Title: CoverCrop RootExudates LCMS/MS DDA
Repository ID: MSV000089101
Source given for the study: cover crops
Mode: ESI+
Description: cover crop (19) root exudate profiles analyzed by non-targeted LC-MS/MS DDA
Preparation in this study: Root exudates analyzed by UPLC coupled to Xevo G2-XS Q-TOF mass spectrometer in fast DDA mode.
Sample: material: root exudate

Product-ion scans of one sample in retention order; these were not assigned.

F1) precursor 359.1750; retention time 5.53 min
**Major, >20%** 71.0934,72.0808,107.0887,130.0666,131.0525,133.0678,135.0791,146.1105,147.0849,151.1148,155.0861,165.0741,167.0794,171.0899,173.0408,206.0428,210.1745,213.1278,231.0936,239.1326,253.1220,259.1590,276.1038,286.0672,301.2578,314.2130,329.0979,352.2610

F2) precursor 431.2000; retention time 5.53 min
**Major, >20%** 113.0665,114.0924,118.0903,125.0438,126.0596,138.0557,149.1033,173.1036,181.1226,185.1031,187.1252,191.0800,206.0579,213.0960,217.0685,263.1560,268.1639,280.1646,301.1544,308.2704,319.1555,323.2321,326.2978,335.1073,376.2243,385.1776,386.1349,420.2676

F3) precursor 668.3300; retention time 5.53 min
**Major, >20%** 113.0967,183.1143,219.0321,242.0733,289.1254,340.2059,341.2478,407.3132,408.6531,445.8654,455.2880,473.2342,473.7722,489.4096,494.1605,516.7229,537.4127,554.4219,562.2808,571.4257,576.1254,599.1875,608.1404,611.4438,614.6099,617.4076,660.4044,662.9993

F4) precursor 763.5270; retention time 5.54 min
**Major, >20%** 763.5308
**Minor, <20%** 159.0717,323.2444,341.2517,349.0674,437.7235,439.0844,450.7493,498.2138,569.4105,576.8359,591.4499,632.9474,641.4563,643.4854,646.0454,667.0914,686.4672,691.0372,691.5137,697.9853,699.3141,717.9667,719.2513,728.1074,728.3804,754.4324,754.5255

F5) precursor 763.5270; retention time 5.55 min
**Major, >20%** 763.5375
**Minor, <20%** 86.1058,114.0951,220.1320,295.1110,362.2220,467.7324,544.4191,547.7958,552.2783,560.6229,561.3287,562.4291,564.4263,611.1700,625.9613,631.3967,666.0852,698.5014,707.5084,735.4180,741.5327,742.3885,745.3622,754.0359,754.5403,755.5176,757.6490

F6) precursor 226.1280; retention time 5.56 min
**Major, >20%** 196.1150,197.1126,197.1231,210.1292,211.1405,212.0874,224.1441
**Minor, <20%** 98.9686,99.9704,106.0786,115.0623,128.0678,129.0798,134.0986,135.0075,142.0835,154.0788,166.0831,182.0958,183.1053,184.1095,184.1241,185.0053,198.1239,198.1353,209.1325,211.1300,212.1390

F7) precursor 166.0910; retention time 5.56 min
**Major, >20%** 84.9613,92.0504,109.0528,109.0595
**Minor, <20%** 64.0271,67.0413,77.0420,81.0723,83.9293,91.0406,91.0513,92.0463,106.0640,107.0884,108.0400,110.0602,118.0728,123.0711,124.0487,127.0568,129.0676,131.0888,132.0847,136.0766,140.0540,148.9964,164.0521,164.0701

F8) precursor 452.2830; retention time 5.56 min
**Major, >20%** 99.0871,110.0699,110.0811,114.0925,115.0970,149.0988,183.1077,220.1846,227.1645,228.1616,242.1865,324.2137,327.0232,340.1858,344.3139,352.2501,366.9517,375.2639,379.1775,380.3104,406.0914,406.3070,407.3160,416.2905,417.1655,417.3252,431.8960,434.1914

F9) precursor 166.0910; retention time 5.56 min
**Major, >20%** 84.9625,109.0507,140.0578,152.0634
**Minor, <20%** 63.0252,65.0404,67.0555,79.0571,80.0486,91.0406,91.0481,91.0609,93.0624,94.0638,95.0380,102.0102,105.0692,106.0642,108.0433,120.0746,120.0835,122.0906,132.0739,133.0915,138.0069,139.0513,140.0649,151.0252

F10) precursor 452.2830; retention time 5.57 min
**Major, >20%** 101.0637,112.0779,112.0919,114.0908,117.1433,125.0747,128.0690,146.0781,156.0799,237.1694,245.0910,322.7334,328.6901,338.2246,340.2578,351.2680,363.2283,371.1527,380.0843,380.2793,389.1754,406.3053,406.3206,407.1397,434.1525,434.2173,436.1978,452.2820

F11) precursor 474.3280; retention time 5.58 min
**Major, >20%** 456.3485,457.3524
**Minor, <20%** 192.1575,256.1445,265.0842,265.1093,266.1133,282.1888,328.2587,328.2735,328.2831,329.2676,410.3514,415.3418,438.3339,438.3626,439.3389,456.2796,456.3098

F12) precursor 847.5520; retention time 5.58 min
**Major, >20%** 847.5518
**Minor, <20%** 138.0551,207.0663,317.2380,400.2198,434.1944,476.1494,477.9355,551.1370,567.1165,585.1882,588.2844,590.4121,604.8535,712.0044,724.8201,737.7375,747.5336,769.2751,775.6453,789.3967,803.5684,804.5695,808.1498,830.3394,831.6665,832.8486,837.6177

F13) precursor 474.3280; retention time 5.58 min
**Major, >20%** 456.3477,457.3535
**Minor, <20%** 207.0651,328.2620,328.2718,329.2697,410.3470,438.3320,438.3503,474.3250

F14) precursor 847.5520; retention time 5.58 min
**Major, >20%** 847.5471
**Minor, <20%** 439.1626,495.1203,498.2053,509.1927,513.1758,560.2988,566.2284,603.2156,650.9543,677.3894,681.4087,688.7984,699.1114,718.3132,747.2772,766.5875,803.5427,803.5673,804.5531,806.3306,807.5965,817.0757,825.7524,826.0831,829.4181,830.5353

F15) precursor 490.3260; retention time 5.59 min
**Major, >20%** 107.0895,112.1185,114.0917,151.1151,179.1152,196.1667,205.1602,207.1395,210.1532,234.1308,255.0853,265.1096,274.1359,275.1989,278.8622,283.2348,287.0703,295.1076,311.1703,321.0771,326.2782,341.2569,396.2985,397.3033,441.8075,454.3341,472.3377,476.2972

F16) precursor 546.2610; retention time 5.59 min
**Major, >20%** 114.0948,124.0786,143.1143,195.1855,250.1062,253.1673,279.1374,283.2312,285.1850,285.1938,304.1796,322.2553,352.7010,365.1457,399.2506,446.1093,450.3011,462.6585,464.2650,486.1094,487.3151,493.4443,516.7866,517.7726,529.2900,529.3550,536.4288,537.3561

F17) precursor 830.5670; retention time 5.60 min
**Major, >20%** 830.5672
**Minor, <20%** 165.0626,214.1573,297.1538,332.1995,363.2076,429.2266,491.7822,526.2587,538.5828,555.7761,569.5086,594.1851,596.1718,600.2404,644.7596,657.5358,658.7448,669.9935,676.2300,727.2307,756.9866,783.6407,794.2778,798.1036,813.4363,815.3885,821.8832

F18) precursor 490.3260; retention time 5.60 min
**Major, >20%** 100.1150,112.1193,114.0939,126.0956,193.0581,195.1146,211.1607,393.2459,445.3452,469.3181,473.2928
**Minor, <20%** 83.0877,140.0758,145.1035,167.1476,214.1465,221.1554,222.1616,271.0209,301.2157,333.0885,347.2426,384.1958,449.3120,455.1640,473.3478,474.3428,477.3009

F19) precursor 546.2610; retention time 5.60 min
**Major, >20%** 103.0389,111.0410,114.0900,114.0965,128.0793,140.1171,149.1049,165.1008,173.1223,177.1118,183.1513,215.0941,276.7229,340.1987,358.2697,384.2722,407.2017,414.9417,446.8458,451.3295,453.3432,458.3712,462.8589,474.2370,516.7987,528.2792,528.3372,541.5075

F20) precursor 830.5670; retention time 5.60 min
**Major, >20%** 830.5677
**Minor, <20%** 277.1656,289.1666,317.8655,376.2012,402.0773,484.0293,486.1908,489.1134,493.2851,501.2357,516.2114,538.4766,618.8929,682.2302,698.9399,705.3109,716.3605,717.8788,732.5848,734.6721,736.1312,750.5650,754.5748,759.7346,775.2295,785.8674,805.4033

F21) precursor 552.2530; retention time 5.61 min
**Major, >20%** 114.0953,133.0907,198.0404,199.1571,220.1713,225.1518,228.1637,249.1529,281.1364,316.1355,364.7226,368.7203,402.7354,416.3327,420.2364,425.3472,435.0743,436.0668,481.3554,495.9135,523.2627,523.2761,523.7675,531.2675,534.3226,535.2875,544.8621

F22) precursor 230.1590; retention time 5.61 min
**Major, >20%** 77.0447,132.0837,133.0902,145.1026,147.1045,147.1278,152.0687,152.0849,153.0911,158.0966,159.1180,160.1071,160.1227,161.9998,169.0593,170.1178,172.1112,174.1438,186.1230,186.1338,188.0615,188.1442,189.1357,200.1496,202.0728,214.1626,215.1682,216.1643

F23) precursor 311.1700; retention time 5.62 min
**Major, >20%** 99.0778,100.1165,109.1058,112.1146,112.9608,123.1189,143.0842,149.1061,163.1186,165.0797,167.0892,171.1170,176.0303,181.1092,195.0829,195.0954,197.0975,197.1348,205.0486,209.0905,225.0867,226.1230,248.1429,251.1239,252.0836,265.1583,275.2048,303.0818

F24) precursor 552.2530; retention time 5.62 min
**Major, >20%** 311.7606,418.1438,434.9839,523.2729
**Minor, <20%** 114.0970,158.1187,209.1672,258.2043,285.1997,297.2657,350.1829,369.2926,420.2460,472.8537,485.0697,489.8835,493.5336,502.7002,509.2571,521.2615,524.2734,534.3158,541.6458

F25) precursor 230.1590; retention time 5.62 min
**Major, >20%** 143.0989,146.0971,152.0640,153.0690,158.0974,159.1033,161.1205,172.1061,172.1153,184.1346,186.1243,200.1326,200.1427,200.1606,201.1457,203.0941,213.1645,214.1677,216.0780
**Minor, <20%** 102.9487,115.0603,130.0800,133.0899,135.1066,143.0768,145.1030,155.0885,173.1298

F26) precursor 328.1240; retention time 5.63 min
**Major, >20%** 114.0905,121.0665,191.0708
**Minor, <20%** 77.0382,103.0539,110.0395,115.0964,128.0686,148.0407,148.0520,154.9701,160.0620,163.0728,163.0798,192.0709,192.0799,195.0855,210.1651,227.1079,229.1053,241.0948,264.1459,265.1304,265.1452,268.1480,287.0804,287.1287,310.2193

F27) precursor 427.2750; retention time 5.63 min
**Major, >20%** 99.0452,100.1077,107.0876,114.0871,114.0945,149.0296,159.1293,166.1211,175.0990,183.1223,184.1779,196.1741,209.1518,227.2148,282.2659,291.7263,297.2251,321.2026,322.2463,325.3082,345.1792,350.2272,367.2276,397.3324,409.0777,410.2182,410.3169,427.2803

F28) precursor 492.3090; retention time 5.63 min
**Major, >20%** 114.0899,114.0968,115.9607,123.0958,125.1055,126.0966,209.1627,212.1774,213.2081,256.1058,260.1548,265.1047,318.2155,333.2819,392.2411,403.7727,406.7557,410.2561,411.2553,453.3594,457.1918,466.2468,474.2991,474.3248,474.3542,484.3358
**Minor, <20%** 210.1487,301.2565

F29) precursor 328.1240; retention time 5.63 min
**Major, >20%** 121.0652,191.0718
**Minor, <20%** 69.0797,77.0415,91.0581,93.0698,100.1124,105.0720,114.0917,134.0736,137.0895,148.0453,163.0720,163.0797,165.0916,166.1200,189.0991,192.0767,199.1302,212.1452,227.0993,229.1109,234.8819,237.1416,247.1402,247.1503,255.1290,301.1858

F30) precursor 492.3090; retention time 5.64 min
**Major, >20%** 95.0873,96.0817,112.1228,114.0915,157.1167,182.1673,210.1510,224.1502,243.1743,261.2196,268.2122,276.7301,283.2249,309.1843,317.6762,335.3478,348.1382,349.1292,349.2680,359.1463,421.1132,442.3105,449.3152,451.1390,457.2021,474.3583,474.3763,475.2564

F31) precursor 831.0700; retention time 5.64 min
**Major, >20%** 831.0679
**Minor, <20%** 228.1757,245.0746,250.1570,295.2104,379.2286,441.2618,451.2078,454.2745,509.1960,581.4407,597.2494,599.2594,601.1586,638.5560,678.9582,695.7360,709.2697,724.1628,726.1515,729.5400,729.9695,765.0267,790.3788,811.3961,822.4694

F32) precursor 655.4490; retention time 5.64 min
**Major, >20%** 341.2474,341.2771,637.4526,638.4537
**Minor, <20%** 114.0872,196.1720,209.1552,227.1713,228.1592,229.1715,342.2391,358.2790,398.1520,454.3445,477.2246,510.4088,523.3866,524.3546,524.3753,524.3998,571.6189,573.2122,627.5350,633.9288,637.3638,637.4875,638.3053,638.4778

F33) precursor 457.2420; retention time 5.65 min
**Major, >20%** 105.0758,114.0900,123.0868,207.0681,235.2086,265.1027,265.1165,276.1999,333.2844,365.1632,457.2467
**Minor, <20%** 96.0880,117.1020,149.0249,165.1004,171.0647,175.0405,189.0665,226.0796,299.2191,320.0578,347.7144,375.2101,375.2802,397.2665,412.2591,440.2258,440.2990

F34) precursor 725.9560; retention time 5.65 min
**Major, >20%** 725.9654
**Minor, <20%** 132.1081,145.0497,187.1124,359.1217,369.2448,371.1016,374.2139,423.1727,456.2401,486.2486,494.7807,504.2121,533.8363,604.2346,606.8137,622.7294,634.1072,651.6866,664.3356,666.3172,694.1565,695.2969,699.8470,710.4468,712.8164,716.4943,717.8855

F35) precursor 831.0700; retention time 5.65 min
**Major, >20%** 831.0735
**Minor, <20%** 133.1477,203.1500,394.1843,472.7740,538.2237,568.7959,601.9064,605.0295,623.4739,642.3422,665.8132,679.2368,683.8032,705.6923,725.8687,730.8943,740.4381,749.8005,750.3110,756.4935,767.5133,796.2780,813.2836,814.2887,814.8628,822.2796,823.8633

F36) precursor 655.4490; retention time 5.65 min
**Major, >20%** 228.1600,341.2397,393.2729,637.4562,638.4667
**Minor, <20%** 114.0957,228.1750,245.1803,266.2219,323.2341,340.2578,342.2444,342.2608,404.2526,410.3002,411.2940,430.8097,446.6710,505.3694,508.3641,510.3904,524.3633,524.3831,525.3777,576.3953,612.4459,619.4371,638.4381

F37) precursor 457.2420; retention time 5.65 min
**Major, >20%** 112.1103,114.0924,137.0974,155.1388,159.1608,164.0857,182.1516,187.1841,196.1681,207.0634,213.1732,221.1407,227.1984,233.1365,250.1771,265.1049,265.1145,282.2679,287.2257,397.2256,421.9468,423.1545,429.1996,440.3515
**Minor, <20%** 267.9879,276.1638,352.0773,453.3176

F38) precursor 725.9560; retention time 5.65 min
**Major, >20%** 91.0626,134.9555,232.1170,303.0616,326.2336,399.0615,431.1225,506.1904,526.3127,541.3331,550.2169,556.7394,595.7913,619.9459,659.7552,668.3695,678.3403,681.1454,685.9865,707.4240,708.3303,708.4427,711.1837,714.7070,716.9051,717.9645,718.4718,722.2192

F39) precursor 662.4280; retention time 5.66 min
**Major, >20%** 562.4326
**Minor, <20%** 203.0832,241.1805,269.1566,323.0849,346.6801,357.2639,400.2523,409.1769,430.2969,487.2678,516.7085,522.1209,537.2015,549.3909,549.4194,563.4437,563.9188,577.0378,589.1738,604.2712,612.4074,616.2568,627.2422,641.3387,642.3941,652.9568,656.7802

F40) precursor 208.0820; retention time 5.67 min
**Major, >20%** 84.9614,193.0905
**Minor, <20%** 75.0157,107.0477,110.1135,122.0314,125.9625,145.1064,152.0543,152.0677,165.0688,165.0831,166.0764,166.0858,178.0839,180.0847,191.0715,192.0867,194.1095,206.0937

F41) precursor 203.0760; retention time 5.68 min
**Major, >20%** 145.0648,159.0810,160.0885,188.0827
**Minor, <20%** 91.0535,105.0415,105.0706,115.0560,117.0693,117.0772,127.0494,128.0642,129.0717,142.0778,143.0822,143.0901,146.0673,155.0920,157.0647,161.0872,161.0945,173.0631,189.0928

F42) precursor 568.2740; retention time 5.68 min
**Major, >20%** 89.0621,101.1160,103.0381,113.1152,114.0926,161.1264,205.1329,296.8779,305.1374,364.2372,404.1125,416.8314,425.1588,427.2162,431.2947,435.3087,468.3376,469.1737,496.2630,532.3546,539.3062,551.2507

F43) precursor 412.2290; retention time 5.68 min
**Major, >20%** 103.0389,169.1225
**Minor, <20%** 83.0876,89.0549,89.0595,100.1095,107.0884,114.0874,114.0940,131.0708,133.0877,133.0935,136.0688,163.0991,172.0913,179.0599,179.0914,205.1033,213.2049,265.2355,283.2369,294.1484,294.2501,297.8688,327.2853,371.1881,394.2754,395.1753

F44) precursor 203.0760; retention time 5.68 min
**Major, >20%** 145.0670,159.0818,160.0878,188.0839
**Minor, <20%** 105.0688,105.0751,115.0552,117.0699,117.0773,127.0540,128.0585,128.0719,129.0679,130.0811,131.0908,141.0657,141.0739,142.0856,143.0875,147.1201,152.0690,153.0677,155.0823,161.0888,167.0019,188.0977,189.0906

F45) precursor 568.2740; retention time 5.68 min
**Major, >20%** 102.0691,109.0670,114.0961,174.1337,175.0922,208.1774,224.1354,288.7318,301.2132,331.1443,338.2140,340.7704,341.2544,373.1487,380.7982,404.1891,404.8366,407.7692,421.2438,435.2771,438.8375,445.2388,467.3287,510.1193,519.2687,520.5962,550.3845,558.8066

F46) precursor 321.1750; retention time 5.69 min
**Major, >20%** 100.0399,105.0730,110.0730,114.0942,121.1020,125.0598,133.1018,135.1150,135.1212,145.1053,196.1651
**Minor, <20%** 91.0566,93.0690,107.0846,119.0918,123.1195,131.0878,147.1148,147.1227,169.0979,171.1160,180.0328,189.0879,279.2365,293.0966,303.1405,307.2161,321.1796

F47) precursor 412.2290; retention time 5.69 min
**Major, >20%** 103.0397,114.0980,169.1231
**Minor, <20%** 107.0835,112.1129,114.0880,119.0730,133.0907,137.1418,147.0622,151.0823,156.0933,169.1141,170.1245,171.1303,195.1263,208.1512,221.1057,227.1959,271.1250,315.0824,316.2339,337.2105,342.2846,379.2987,394.2687,394.2923,395.1841

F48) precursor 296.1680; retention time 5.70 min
**Major, >20%** 208.1141,226.1247,240.1386,278.1907
**Minor, <20%** 107.0865,149.0971,167.0756,169.1062,196.1112,196.1221,207.1120,208.1252,209.1111,209.1341,213.1230,213.1402,214.1272,215.1264,222.1255,222.1362,223.1181,223.1385,224.1446,227.1302,240.1490,263.1627,263.1742,269.0455

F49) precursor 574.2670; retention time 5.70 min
**Major, >20%** 70.0688,107.0859,214.1848,227.1778,235.1479,240.1221,276.2276,279.2102,312.0313,315.1274,359.1816,376.2540,398.7709,411.1991,419.3579,430.2152,447.1383,495.2630,499.8495,509.8692,511.2505,511.4236,513.1754,517.7095,545.2833,547.2874,557.3256,566.4313

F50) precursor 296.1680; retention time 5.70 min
**Major, >20%** 208.1193,226.1258,278.1886
**Minor, <20%** 83.0888,107.0936,111.0403,133.0623,133.1077,165.0813,181.0597,195.1176,196.1166,196.1316,199.1137,207.1124,208.1069,209.1173,211.1119,212.1043,213.1129,214.1249,222.1259,223.1134,227.1060,227.1267,240.1354,240.1458,279.0723

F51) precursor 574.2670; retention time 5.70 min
**Major, >20%** 72.0853,210.1535,213.0705,228.1577,234.1626,278.1496,313.1056,383.3105,408.7826,461.7013,510.3903,514.1887,517.8406,524.8894,539.9587,545.2899,545.7913,564.8010
**Minor, <20%** 100.0806,179.1144,301.1260,301.1487,330.1304,442.2890,464.8104,468.1987,471.1518,489.8063
